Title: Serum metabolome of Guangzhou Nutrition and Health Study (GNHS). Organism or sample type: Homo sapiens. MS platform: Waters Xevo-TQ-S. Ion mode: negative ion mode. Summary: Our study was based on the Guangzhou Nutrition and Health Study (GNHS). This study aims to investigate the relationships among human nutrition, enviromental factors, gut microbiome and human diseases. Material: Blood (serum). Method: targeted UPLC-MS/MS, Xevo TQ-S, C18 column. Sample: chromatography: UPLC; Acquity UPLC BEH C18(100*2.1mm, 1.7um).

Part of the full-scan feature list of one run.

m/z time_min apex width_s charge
542.200 8.24 5.8e2 2 -
360.400 8.36 1.9e6 3 -
357.400 8.37 1.7e6 3 -
546.200 8.39 1.6e5 4 -
357.400 8.49 2.6e4 2 -
360.400 8.57 4.2e3 1 -
360.400 8.63 3.0e3 2 -
542.200 8.74 1.1e4 2 -
546.200 8.82 1.7e5 4 -
357.400 8.93 2.0e3 2 -
357.400 9.00 7.1e3 3 -
357.400 9.10 4.2e4 2 -
546.200 9.15 3.1e5 1 -
546.200 9.20 3.7e6 4 -
357.400 9.20 5.7e3 2 -
357.400 9.23 6.5e3 3 -
546.200 9.25 4.6e5 1 -
546.200 9.42 6.0e5 2 -
546.200 9.45 2.2e6 1 -
546.200 9.46 2.4e6 4 -
546.200 9.49 1.7e6 1 -
546.200 9.52 4.4e5 2 -
546.200 9.58 2.1e5 5 -
360.400 9.71 6.3e5 3 -
357.400 9.71 3.7e5 4 -
542.200 9.83 2.2e4 2 -
357.400 9.84 2.4e3 2 -
357.400 9.89 6.7e3 1 -
546.200 9.94 1.6e5 4 -
357.400 9.99 1.0e6 4 -
546.200 10.08 1.8e5 16 -
357.400 10.17 7.3e4 3 -
357.400 10.26 2.0e4 2 -
546.200 10.29 8.1e4 1 -
546.200 10.31 1.6e5 3 -
542.200 10.31 2.0e5 3 -
546.200 10.38 1.0e5 3 -
546.200 10.41 1.3e5 8 -
357.400 10.49 2.8e3 2 -
357.400 10.68 3.1e3 2 -
357.400 10.85 5.8e3 2 -
